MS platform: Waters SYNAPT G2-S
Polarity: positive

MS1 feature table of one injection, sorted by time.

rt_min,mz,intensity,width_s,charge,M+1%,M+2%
0.68,324.095,1.8e3,9,-,-,-
0.68,174.887,1.5e3,7,-,-,-
0.68,247.128,1.4e3,6,-,-,-
0.68,286.092,1.3e3,6,-,-,-
0.68,282.073,1.2e3,6,-,-,-
0.68,379.120,1.1e3,11,-,-,-
0.68,308.122,1.1e3,9,-,-,-
0.68,158.912,9.6e2,10,-,-,-
0.68,299.120,9.5e2,4,-,-,-
0.68,422.163,8.9e2,10,-,-,-
0.68,402.019,8.8e2,6,-,-,-
0.68,366.060,7.6e2,5,-,-,-
0.68,304.160,7.2e2,8,-,-,-
0.68,206.103,5.6e2,13,-,-,-
0.68,126.022,4.9e2,5,-,-,-
0.69,321.115,8.2e3,3,-,-,-
0.69,179.045,7.2e3,5,-,-,-
0.69,145.049,6.7e3,5,-,-,-
0.69,157.097,5.9e3,5,-,-,-
0.69,269.074,5.2e3,7,-,-,-
0.69,305.134,4.9e3,3,-,-,-
0.69,185.092,3.8e3,7,-,-,-
0.69,175.119,2.8e3,4,-,-,-
0.69,178.086,1.5e3,12,-,-,-
0.69,428.079,8.0e2,4,-,-,-
0.71,258.108,7.6e3,5,-,-,-
0.71,168.065,7.3e3,3,-,-,-
0.71,142.086,6.9e3,3,-,-,-
0.71,137.046,6.7e3,3,-,-,-
0.71,172.097,5.8e3,4,-,-,-
0.71,332.134,4.9e3,3,-,-,-
0.71,273.108,4.7e3,3,-,-,-
0.71,351.158,4.4e3,5,-,-,-
0.71,154.086,4.3e3,4,-,-,-
0.71,112.050,4.2e3,4,-,-,-
0.71,154.050,4.1e3,5,-,-,-
0.71,215.139,3.8e3,5,-,-,-
0.71,152.070,3.3e3,5,-,-,-
0.71,203.139,3.1e3,7,-,-,-
0.71,112.112,3.1e3,4,-,-,-
0.71,156.102,2.9e3,9,-,-,-
0.71,291.104,2.6e3,6,-,-,-
0.71,137.060,2.2e3,9,-,-,-
0.71,289.175,1.8e3,3,-,-,-
0.71,288.107,1.8e3,5,-,-,-
0.71,242.113,1.7e3,5,-,-,-
0.71,307.078,1.3e3,5,-,-,-
0.71,196.108,1.3e3,6,-,-,-
0.71,239.103,1.3e3,5,-,-,-
0.71,185.129,1.1e3,5,-,-,-
0.71,300.118,8.6e2,16,-,-,-
0.71,240.086,8.6e2,6,-,-,-
0.71,289.139,8.2e2,9,-,-,-
0.71,251.112,6.8e2,8,-,-,-
0.71,251.103,6.2e2,6,-,-,-
0.71,111.044,5.8e2,11,-,-,-
0.73,122.024,6.1e3,5,-,-,-
0.73,124.039,5.6e3,3,-,-,-
0.73,331.161,5.1e3,4,-,-,-
0.73,244.118,5.0e3,4,-,-,-
0.73,303.155,4.9e3,3,-,-,-
0.73,424.181,4.7e3,3,-,-,-
0.73,144.113,3.9e3,4,-,-,-
0.73,216.123,3.3e3,4,-,-,-
0.73,140.107,2.8e3,5,-,-,-
0.73,223.108,2.8e3,5,-,-,-
0.73,140.034,2.6e3,4,-,-,-
0.73,280.139,2.5e3,5,-,-,-
0.73,319.162,2.2e3,4,-,-,-
0.73,186.112,2.2e3,6,-,-,-
0.73,442.192,2.1e3,4,-,-,-
0.73,272.113,1.9e3,7,-,-,-
0.73,108.044,1.7e3,8,-,-,-
0.73,453.124,1.6e3,6,-,-,-
0.73,302.135,1.5e3,5,-,-,-
0.73,234.134,1.4e3,8,-,-,-
0.73,353.084,1.2e3,10,-,-,-
0.73,232.118,1.1e3,7,-,-,-
0.73,274.129,1.1e3,13,-,-,-
0.73,268.129,7.7e2,8,-,-,-
0.75,144.065,5.2e3,5,-,-,-
0.75,289.055,5.1e3,4,-,-,-
0.75,112.039,4.8e3,4,-,-,-
0.75,102.055,4.1e3,4,-,-,-
0.75,196.072,3.1e3,6,-,-,-
0.75,135.029,2.3e3,7,-,-,-
0.75,226.070,2.0e3,6,-,-,-
0.75,533.218,1.3e3,9,-,-,-
0.75,251.069,8.2e2,6,-,-,-
0.75,181.108,7.5e2,6,-,-,-
0.75,237.160,6.3e2,5,-,-,-
0.76,122.060,6.8e3,5,-,-,-
0.76,169.061,6.6e3,4,-,-,-
0.76,290.123,6.5e3,9,-,-,-
0.76,179.117,4.5e3,4,-,-,-
0.76,124.075,3.6e3,4,-,-,-
0.76,162.058,3.5e3,4,-,-,-
0.76,110.060,3.2e3,4,-,-,-
0.76,208.063,3.1e3,6,-,-,-
0.76,136.062,2.9e3,5,-,-,-
0.76,246.109,2.9e3,4,-,-,-
0.76,172.060,1.8e3,4,-,-,-
0.76,162.076,1.7e3,3,-,-,-
0.76,148.060,1.7e3,6,-,-,-
0.76,244.129,1.3e3,6,-,-,-
0.76,400.068,1.0e3,7,-,-,-
0.76,252.096,9.2e2,11,-,-,-
0.78,233.113,7.9e3,4,-,-,-
0.78,127.061,6.1e3,5,-,-,-
0.78,110.035,4.3e3,3,-,-,-
0.78,203.049,3.2e3,3,-,-,-
0.78,306.155,2.1e3,8,-,-,-
0.78,135.006,1.8e3,4,-,-,-
0.78,226.119,1.4e3,11,-,-,-
0.78,143.034,1.1e3,5,-,-,-
0.78,292.138,1.1e3,4,-,-,-
0.78,308.081,9.6e2,11,-,-,-
0.78,271.091,5.0e2,8,-,-,-
0.78,174.076,4.9e2,12,-,-,-
0.80,126.055,8.2e3,9,-,-,-
0.80,201.087,7.7e3,6,-,-,-
0.80,312.111,7.0e3,5,-,-,-
0.80,113.071,6.2e3,6,-,-,-
0.80,256.069,4.7e3,3,-,-,-
0.80,218.114,4.5e3,6,-,-,-
0.80,115.086,4.1e3,6,-,-,-
0.80,316.103,3.8e3,6,-,-,-
0.80,224.092,3.7e3,7,-,-,-
0.80,220.129,3.3e3,7,-,-,-
0.80,192.101,2.9e3,4,-,-,-
0.80,180.102,2.9e3,5,-,-,-
0.80,423.190,2.3e3,5,-,-,-
0.80,143.117,2.0e3,5,-,-,-
0.80,199.021,1.9e3,7,-,-,-
0.80,183.076,1.6e3,6,-,-,-
0.80,210.077,1.4e3,6,-,-,-
0.80,228.069,1.4e3,5,-,-,-
0.80,242.102,1.3e3,13,-,-,-
0.80,257.096,1.3e3,7,-,-,-
0.80,246.042,1.2e3,8,-,-,-
0.81,200.037,8.1e3,5,-,-,-
0.81,158.129,7.5e3,6,-,-,-
0.81,210.113,7.0e3,5,-,-,-
0.81,459.089,5.7e3,5,-,-,-
0.81,218.047,5.7e3,4,-,-,-
0.81,398.067,5.3e3,5,-,-,-
0.81,112.087,4.5e3,4,-,-,-
0.81,171.113,4.2e3,5,-,-,-
0.81,370.073,4.0e3,6,-,-,-
0.81,240.134,4.0e3,7,-,-,-
0.81,443.115,3.6e3,5,-,-,-
0.81,227.091,3.0e3,5,-,-,-
0.81,203.139,2.9e3,5,-,-,-
0.81,273.180,2.3e3,6,-,-,-
0.81,195.076,2.2e3,5,-,-,-
0.81,199.107,2.2e3,6,-,-,-
0.81,184.097,1.9e3,5,-,-,-
0.81,186.022,1.7e3,6,-,-,-
0.81,250.038,1.5e3,5,-,-,-
0.81,136.040,1.3e3,12,-,-,-
0.81,177.054,1.3e3,6,-,-,-
0.81,164.070,1.1e3,21,-,-,-
0.81,387.196,5.6e2,9,-,-,-
0.84,213.123,8.4e3,13,1,14,-
0.84,261.094,8.3e3,5,-,-,-
0.84,205.137,6.2e3,4,-,-,-
0.84,124.040,4.9e3,4,-,-,-
0.84,227.102,4.6e3,12,-,-,-
0.84,170.045,4.4e3,6,-,-,-
0.84,284.026,3.1e3,5,-,-,-
0.84,275.160,2.8e3,5,-,-,-
0.84,430.197,2.7e3,6,-,-,-
0.84,295.129,2.6e3,5,-,-,-
0.84,231.145,2.0e3,8,-,-,-
0.84,189.124,2.0e3,8,-,-,-
0.84,355.063,1.7e3,7,-,-,-
0.84,277.068,1.7e3,5,-,-,-
0.84,204.086,1.7e3,6,-,-,-
0.84,326.090,1.6e3,9,-,-,-
0.84,212.091,1.5e3,6,-,-,-
0.84,372.128,1.2e3,10,-,-,-
0.84,202.071,1.2e3,10,-,-,-
0.84,246.134,1.2e3,6,-,-,-
0.84,198.113,1.0e3,7,-,-,-
0.84,374.147,9.1e2,7,-,-,-
0.84,218.138,7.9e2,14,-,-,-
0.84,326.075,5.9e2,6,-,-,-
0.86,383.094,7.0e3,5,-,-,-
0.86,191.037,6.8e3,3,-,-,-
0.86,126.066,6.6e3,4,-,-,-
0.86,208.062,6.3e3,5,-,-,-
0.86,167.071,6.2e3,5,-,-,-
0.86,180.051,5.4e3,4,-,-,-
0.86,184.060,5.4e3,8,-,-,-
0.86,245.149,5.4e3,5,-,-,-
0.86,130.086,4.7e3,7,-,-,-
0.86,217.118,3.6e3,7,-,-,-
0.86,138.092,3.3e3,5,-,-,-
0.86,420.197,2.5e3,6,-,-,-
0.86,243.144,2.4e3,5,-,-,-
